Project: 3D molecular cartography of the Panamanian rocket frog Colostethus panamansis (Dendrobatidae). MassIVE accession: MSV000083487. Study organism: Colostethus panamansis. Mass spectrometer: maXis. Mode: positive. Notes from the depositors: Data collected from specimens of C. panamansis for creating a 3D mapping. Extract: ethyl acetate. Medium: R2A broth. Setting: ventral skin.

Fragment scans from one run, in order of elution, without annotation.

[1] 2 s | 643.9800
{"x": [240.725,386.803,571.009,602.020,603.026],
 "h": [33,33,32,100,39]}

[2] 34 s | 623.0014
{"x": [287.947,289.944,331.954,351.959,352.944,393.970,395.965,413.976,415.972,455.987,457.983,475.993,477.990,540.006,541.008,558.016],
 "h": [4,4,11,8,4,17,5,14,13,20,5,20,37,100,12,33]}

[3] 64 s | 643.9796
{"x": [393.976,396.715,518.971,574.804,602.009,602.056,603.043],
 "h": [36,32,29,35,100,29,29]}

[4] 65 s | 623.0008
{"x": [125.991,274.931,287.947,289.943,331.953,351.960,353.956,391.975,393.971,395.967,413.977,415.974,455.986,457.984,475.994,477.988,478.987,540.006,541.008,558.017],
 "h": [4,4,5,8,14,7,5,5,21,5,14,12,17,7,22,40,6,100,13,35]}

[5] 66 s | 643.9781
{"x": [230.149,248.057,363.211,411.883,413.274,510.384,536.942,552.751,570.127,602.015],
 "h": [59,53,53,42,45,69,46,52,43,100]}

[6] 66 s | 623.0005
{"x": [269.938,289.941,291.937,311.947,331.954,351.958,393.971,413.976,415.972,455.988,457.981,475.993,477.989,478.990,540.006,541.011,558.017],
 "h": [4,6,6,4,13,8,18,15,15,16,7,23,39,4,100,12,32]}

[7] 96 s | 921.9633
{"x": [233.066,283.962,286.871,320.949,467.876,477.970,602.032,622.028,643.995,663.597,679.958,682.719,790.018,819.552],
 "h": [75,54,54,76,64,54,62,78,100,59,63,59,83,60]}

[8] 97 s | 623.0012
{"x": [125.991,269.936,289.943,331.953,351.960,393.971,413.976,415.973,455.988,457.985,475.993,477.989,540.006,541.008,558.017],
 "h": [5,5,8,13,7,22,17,14,18,7,22,45,100,12,37]}

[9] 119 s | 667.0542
{"x": [477.989,486.964,488.071,506.806,540.006,584.820,621.534,622.030,623.027,624.035],
 "h": [8,2,2,2,10,3,2,100,15,6]}

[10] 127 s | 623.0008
{"x": [287.948,289.942,290.926,331.954,349.963,351.960,353.954,371.971,393.970,413.978,415.973,455.987,457.979,475.993,477.989,478.986,540.005,541.010,558.017,559.018],
 "h": [4,6,5,13,4,7,5,4,16,13,14,21,5,19,34,5,100,11,30,4]}

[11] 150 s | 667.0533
{"x": [393.968,464.898,477.978,540.000,558.035,622.030,623.028,624.036],
 "h": [3,2,3,11,5,100,10,2]}

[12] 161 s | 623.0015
{"x": [287.946,289.944,331.954,351.959,353.954,393.970,395.966,413.977,415.972,455.989,457.981,475.993,477.989,478.987,540.006,541.006,558.017],
 "h": [5,4,11,7,5,22,4,12,13,19,8,21,40,5,100,11,30]}

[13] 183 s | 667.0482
{"x": [291.942,331.953,453.894,455.969,477.991,502.926,528.574,540.009,558.020,581.751,622.026,623.034,624.048],
 "h": [2,2,3,3,2,3,2,10,2,2,100,16,3]}

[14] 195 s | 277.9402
{"x": [111.053,115.978,121.074,130.922,186.957,189.024,204.044,208.904,213.022,213.099,222.975,226.909,227.937,236.909,244.923,249.036,253.004,260.946,262.933,263.952,264.931,266.948],
 "h": [6,8,7,8,6,8,9,18,8,8,6,8,7,10,40,6,8,6,100,6,8,9]}

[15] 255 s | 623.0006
{"x": [287.946,289.943,331.953,351.959,353.957,393.970,413.976,415.971,455.987,457.985,475.993,477.990,478.989,540.006,541.011,558.016],
 "h": [6,6,13,8,4,21,14,14,20,5,21,36,5,100,11,34]}

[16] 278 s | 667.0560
{"x": [458.688,477.989,478.989,540.003,558.017,622.030,623.025,624.031],
 "h": [2,5,2,11,4,100,14,3]}

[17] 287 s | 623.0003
{"x": [267.941,269.936,289.944,309.950,311.946,331.953,333.949,349.965,351.960,373.963,393.970,395.967,413.974,415.973,455.988,457.986,475.994,477.990,478.989,540.006,541.007,558.017],
 "h": [4,4,4,4,4,14,4,5,10,6,25,4,17,13,19,5,26,37,5,100,10,32]}

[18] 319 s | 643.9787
{"x": [270.105,322.880,381.749,467.806,502.171,509.766,520.713,602.029],
 "h": [39,35,35,32,61,51,36,100]}

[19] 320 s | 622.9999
{"x": [289.944,291.939,329.957,331.953,351.959,353.953,373.963,393.969,413.977,415.972,455.988,457.983,475.994,477.990,540.006,541.010,558.018],
 "h": [5,4,4,10,10,6,4,20,13,15,24,5,19,33,100,12,30]}

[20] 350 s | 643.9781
{"x": [394.001,397.818,414.878,421.964,485.308,602.019],
 "h": [69,70,65,68,100,67]}

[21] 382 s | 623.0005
{"x": [269.936,289.944,290.928,291.939,331.956,351.960,353.957,393.969,395.968,413.979,415.972,455.987,457.980,475.994,477.989,478.990,540.006,541.008,558.017],
 "h": [5,9,5,5,13,10,6,23,5,16,16,20,5,23,44,6,100,12,34]}

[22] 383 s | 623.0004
{"x": [287.946,289.943,331.952,333.947,351.964,373.963,393.970,413.976,415.974,455.985,457.981,475.994,477.988,478.984,540.005,541.008,558.018,559.020],
 "h": [4,7,11,5,7,5,21,11,14,19,7,23,38,4,100,13,34,6]}

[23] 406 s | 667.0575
{"x": [274.777,307.078,353.954,393.957,416.958,475.989,540.005,558.006,622.028,623.028,624.040],
 "h": [2,2,2,2,2,3,10,2,100,15,6]}

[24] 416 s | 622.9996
{"x": [245.934,287.948,289.942,329.957,331.954,351.960,353.955,373.959,393.970,395.968,413.978,415.973,455.986,457.982,475.995,477.988,478.983,540.005,541.006,558.016],
 "h": [4,5,4,4,11,6,5,5,23,4,14,12,20,5,23,37,5,100,11,35]}

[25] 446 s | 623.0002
{"x": [269.935,287.945,289.943,290.927,291.941,311.947,331.953,333.948,351.960,353.952,373.967,393.970,413.975,415.974,455.987,457.984,475.994,477.989,540.005,541.009,558.017,559.021],
 "h": [6,4,6,5,6,4,12,5,9,5,5,21,15,14,21,5,24,35,100,11,34,4]}

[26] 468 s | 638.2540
{"x": [110.059,116.070,151.084,169.094,169.120,170.101,187.105,191.021,199.066,200.054,211.106,212.105,230.121,259.091,260.090,277.096,345.168,493.674,521.438,535.194,536.194,593.304],
 "h": [18,12,13,41,6,7,26,7,11,31,91,32,23,100,11,8,7,10,7,22,13,8]}

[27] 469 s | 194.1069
{"x": [102.970,105.069,107.048,108.054,114.932,118.042,121.080,133.057,135.044,136.045,140.144,146.938,151.035,167.000,168.979,171.024,176.979,178.037,178.091,185.018,186.978,186.996],
 "h": [4,20,68,4,4,4,3,3,100,4,3,2,3,4,3,4,4,3,2,2,3,3]}

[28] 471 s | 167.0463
{"x": [115.000,120.082,133.012,134.014,135.012,149.042,151.025,152.026,156.995],
 "h": [16,12,40,7,8,20,100,33,18]}

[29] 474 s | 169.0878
{"x": [97.085,98.061,98.939,108.031,122.020,125.109,132.031,133.014,136.021,141.103,149.047,151.023,152.027,152.978,153.019,156.999,167.053],
 "h": [9,16,5,7,5,6,5,18,5,6,5,100,18,5,16,9,7]}

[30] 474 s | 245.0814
{"x": [110.025,125.071,126.085,127.055,131.970,137.067,153.102,153.151,154.076,162.069,180.083,181.097,182.100,209.025,227.033,228.039,229.028],
 "h": [3,27,3,3,2,2,9,2,3,2,2,100,11,5,22,5,4]}

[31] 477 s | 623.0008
{"x": [269.938,287.947,289.942,311.949,329.958,331.954,351.960,353.954,373.965,391.974,393.970,395.965,413.975,415.973,455.987,457.981,475.993,477.988,478.991,540.006,541.007,558.017],
 "h": [4,5,6,4,4,14,8,6,4,4,22,5,14,14,22,7,23,38,5,100,13,31]}

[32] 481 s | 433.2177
{"x": [100.000,103.125,104.127,123.012,129.094,136.115,156.083,164.103,167.156,183.107,193.150,222.149,245.083,277.045,310.126,371.684,383.273,386.175,386.203,387.196,388.183,389.183],
 "h": [12,35,9,10,11,14,12,16,12,17,9,68,10,10,11,9,11,10,10,100,98,41]}

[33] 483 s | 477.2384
{"x": [113.037,117.071,177.098,191.106,192.003,196.030,236.132,249.161,266.179,276.159,294.167,312.177,340.233,414.190,418.191,419.191,430.185,431.187,432.207,433.209,434.194,475.253],
 "h": [5,6,5,8,5,5,6,6,5,9,25,5,6,6,10,6,8,8,100,21,6,6]}

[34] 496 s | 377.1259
{"x": [110.074,112.086,119.081,124.016,126.064,128.087,151.078,167.032,168.035,203.900,204.975,205.042,211.066,211.118,212.123,238.983,254.054,256.089,264.167,302.860,328.960,344.838],
 "h": [7,11,7,6,6,6,6,64,17,7,8,8,5,100,30,6,9,6,6,6,6,6]}

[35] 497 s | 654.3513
{"x": [101.068,153.138,181.135,182.138,183.114,197.163,200.140,209.128,210.129,244.129,315.166,322.212,323.214,333.175,353.219,422.278,423.269,450.268,451.273,521.352,549.342,622.027],
 "h": [16,33,32,8,9,7,9,100,16,9,9,40,13,9,13,15,7,61,13,9,15,10]}

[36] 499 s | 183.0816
{"x": [115.054,116.056,130.065,140.048,141.060,142.064,143.068,151.021,154.062,155.072,156.082,166.064,167.060,168.067,176.989,181.078],
 "h": [100,9,3,7,5,16,5,4,5,8,12,11,17,47,5,4]}

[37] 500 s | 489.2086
{"x": [136.073,137.021,146.128,200.177,208.095,212.132,217.200,220.095,221.096,222.107,225.121,229.150,243.182,264.128,276.078,335.102,353.217,357.109,401.132,402.140,443.786,471.216],
 "h": [9,42,5,7,10,5,21,100,12,5,5,15,5,8,6,5,69,5,16,14,5,8]}

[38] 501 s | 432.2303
{"x": [125.068,137.070,138.078,163.076,182.128,197.126,215.140,221.129,221.163,231.099,249.159,252.143,266.222,289.108,307.073,309.941,310.167,315.050,387.189,388.179,388.261,403.105],
 "h": [21,85,18,12,100,14,16,14,17,12,21,13,16,15,13,12,13,14,25,12,12,12]}

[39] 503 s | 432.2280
{"x": [109.040,125.068,137.071,151.097,181.103,182.131,183.125,200.009,202.061,220.978,221.162,222.170,226.078,231.103,249.158,251.162,288.118,294.211,319.036,339.169,370.066,387.189],
 "h": [11,14,100,8,9,78,16,10,8,10,13,7,11,8,45,8,9,8,8,8,9,8]}

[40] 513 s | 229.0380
{"x": [95.079,111.056,113.032,113.111,114.053,125.069,126.121,130.082,140.095,141.097,143.002,150.911,153.105,163.915,177.908,181.095,182.098,184.064,203.935,213.001],
 "h": [7,5,5,5,7,44,7,17,6,5,6,7,10,6,5,100,15,7,15,5]}

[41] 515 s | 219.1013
{"x": [102.094,103.058,105.074,106.072,106.089,113.036,114.039,120.080,121.085,128.060,130.067,135.945,145.085,146.097,147.103,147.116,151.150,152.949,173.083,174.090,178.084,200.205],
 "h": [3,7,8,3,3,12,4,100,15,12,4,4,3,12,3,3,4,4,4,6,3,8]}

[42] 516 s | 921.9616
{"x": [188.068,232.912,251.163,255.093,270.979,283.102,366.887,413.183,485.140,543.517,553.217,569.921,572.795,573.198,592.117,628.385,629.582,644.008,654.778,688.465,702.698,792.614],
 "h": [42,59,46,54,42,71,44,42,43,41,39,88,49,41,57,39,55,100,41,45,49,41]}

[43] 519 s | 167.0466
{"x": [95.060,120.088,120.973,133.011,134.012,135.010,139.115,149.044,151.023,152.016,153.022,156.998],
 "h": [19,20,27,71,19,43,23,42,100,26,21,16]}

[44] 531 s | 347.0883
{"x": [122.057,129.102,139.084,140.068,140.084,153.065,165.068,169.984,171.109,176.024,177.019,181.145,196.092,217.045,219.046,221.122,233.131,253.998,255.001,329.096,332.085,338.954],
 "h": [17,17,100,16,11,14,10,10,10,14,14,11,32,39,14,13,13,18,14,22,20,11]}

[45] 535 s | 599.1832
{"x": [117.050,145.062,197.165,225.174,245.076,279.090,293.039,301.073,319.075,319.116,321.130,322.129,322.235,323.051,323.145,323.183,335.044,346.069,371.069,393.963,482.041,528.006],
 "h": [9,8,8,8,11,17,8,33,8,7,100,27,8,25,17,8,7,7,11,10,8,7]}

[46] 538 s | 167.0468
{"x": [113.943,115.004,120.064,122.987,130.067,133.013,139.988,140.999,149.043,151.024,152.026,153.024,155.083,156.993],
 "h": [9,32,12,9,21,95,7,9,53,100,42,11,7,9]}

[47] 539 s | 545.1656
{"x": [111.081,116.965,151.144,153.057,175.030,226.004,235.117,239.124,300.140,301.073,302.073,303.072,323.102,338.155,338.833,340.059,347.230,352.993,467.062,473.050,474.710,498.053],
 "h": [11,8,8,8,8,12,9,8,12,100,30,11,8,8,9,8,10,8,8,9,7,8]}

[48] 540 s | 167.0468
{"x": [115.003,120.083,133.015,139.122,149.043,150.977,151.023,152.029,153.012,156.996],
 "h": [17,7,47,9,11,5,100,29,8,5]}

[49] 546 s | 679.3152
{"x": [136.075,156.077,173.091,264.231,284.121,292.226,293.230,301.149,310.237,311.240,348.155,393.274,439.191,494.320,539.251,568.254,576.310,589.311,589.815,590.315,598.321,598.821],
 "h": [11,11,10,10,8,34,8,12,100,22,8,7,16,8,9,7,8,9,12,7,21,24]}

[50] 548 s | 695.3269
{"x": [136.074,170.092,173.092,175.106,185.092,203.101,285.155,292.224,301.150,310.237,311.240,342.174,348.153,393.275,411.283,449.202,452.224,453.213,459.720,470.234,494.322,553.272],
 "h": [16,29,11,15,12,20,10,23,17,100,24,14,18,18,14,28,10,13,23,31,17,40]}

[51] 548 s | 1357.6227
{"x": [156.079,366.181,438.207,450.302,539.257,868.382,886.387,895.488,975.732,1026.721,1030.459,1048.461,1151.635,1177.625,1178.601,1178.662,1179.640,1189.079,1195.641,1196.645,1197.652,1198.632],
 "h": [6,7,5,4,4,6,5,4,4,5,7,5,6,19,4,6,7,4,100,54,21,9]}

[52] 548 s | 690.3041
{"x": [136.075,173.087,178.059,292.225,310.235,311.237,458.218,494.319,496.213,496.720,521.237,531.787,589.308,589.820,598.315,598.823,600.305,600.803,609.315,609.815,610.305,610.813],
 "h": [10,9,8,34,94,26,9,9,11,8,8,9,12,13,13,12,18,26,100,87,15,10]}

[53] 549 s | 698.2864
{"x": [136.076,170.091,175.107,185.090,203.101,247.105,285.153,292.226,301.150,310.236,311.240,348.154,393.273,411.285,449.202,453.206,459.723,460.221,470.236,553.273,554.275,617.296],
 "h": [15,28,13,11,17,14,14,26,17,100,21,17,19,16,20,11,12,10,30,34,11,12]}

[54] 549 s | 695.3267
{"x": [170.092,185.091,203.103,247.106,285.155,292.226,301.149,310.237,311.239,340.160,342.178,348.150,393.274,411.281,449.200,450.204,453.209,459.723,470.237,494.319,553.271,554.278],
 "h": [40,13,16,21,14,31,26,100,17,13,15,19,30,18,19,13,16,17,28,19,53,16]}

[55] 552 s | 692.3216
{"x": [126.055,136.076,156.075,173.089,212.104,247.108,284.123,290.239,301.153,310.236,318.243,336.157,336.251,337.254,374.193,384.174,439.190,456.216,539.270,602.310,611.323,622.040],
 "h": [20,22,29,18,13,18,19,17,15,14,58,13,100,27,13,13,21,15,12,12,49,34]}

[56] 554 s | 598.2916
{"x": [110.070,136.075,145.097,156.076,167.083,173.093,212.103,247.112,264.231,284.116,292.225,293.231,301.147,310.153,310.237,311.241,393.274,431.198,438.205,439.206,521.243,539.276],
 "h": [17,32,23,48,41,18,17,18,52,17,79,18,44,17,100,30,26,18,19,26,16,20]}

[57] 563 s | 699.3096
{"x": [136.074,156.075,175.109,203.101,292.226,310.235,311.241,393.275,411.286,449.203,452.714,456.219,463.703,464.209,494.320,539.259,540.780,609.310,618.316,618.821,619.319,619.821],
 "h": [10,19,11,10,28,88,30,11,10,11,9,11,15,10,9,15,11,20,100,53,29,8]}

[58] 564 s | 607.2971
{"x": [136.075,156.077,167.079,173.094,175.110,185.091,203.103,271.137,284.124,292.225,301.150,310.237,311.239,340.161,348.157,384.183,411.282,438.205,439.197,449.202,456.220,539.253],
 "h": [30,23,14,14,18,15,17,13,13,43,25,100,11,11,16,12,14,15,20,21,19,31]}

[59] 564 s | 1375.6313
{"x": [301.149,364.992,367.259,411.289,439.200,449.209,456.219,490.217,512.322,539.259,601.260,618.271,619.281,644.022,657.389,758.432,886.476,980.691,1040.597,1213.647,1214.651,1215.652],
 "h": [17,14,19,18,19,23,19,21,15,39,15,30,15,14,20,14,23,13,15,100,62,35]}

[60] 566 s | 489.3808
{"x": [111.080,114.053,144.049,157.098,159.050,173.022,173.055,197.034,238.992,253.047,310.063,335.191,346.282,349.872,370.302,376.222,386.295,403.136,428.214,437.224,444.349,445.352],
 "h": [8,5,7,7,8,5,7,6,5,6,5,5,5,5,5,6,6,5,5,5,100,24]}

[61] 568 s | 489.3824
{"x": [153.128,173.014,178.066,203.104,211.983,300.208,305.967,307.062,336.869,368.059,379.106,394.836,424.987,426.340,442.878,444.287,444.348,445.347,446.348,450.705,471.072,471.402],
 "h": [8,6,6,5,6,5,7,5,5,6,7,6,5,16,5,6,100,51,7,6,6,6]}

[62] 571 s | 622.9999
{"x": [269.938,274.932,289.944,309.952,311.948,331.954,351.959,353.953,393.970,413.977,415.974,455.988,457.982,475.994,477.989,540.005,541.012,558.017,559.017],
 "h": [5,5,11,4,5,11,9,5,23,15,11,21,6,23,44,100,12,32,5]}

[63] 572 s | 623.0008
{"x": [125.993,269.937,289.944,291.936,329.958,331.953,351.961,353.954,393.971,395.965,413.976,415.975,455.986,457.985,475.996,477.989,478.984,494.004,540.006,541.011,558.017,559.019],
 "h": [4,5,7,5,5,14,8,7,24,4,13,12,18,6,19,36,5,4,100,11,31,5]}
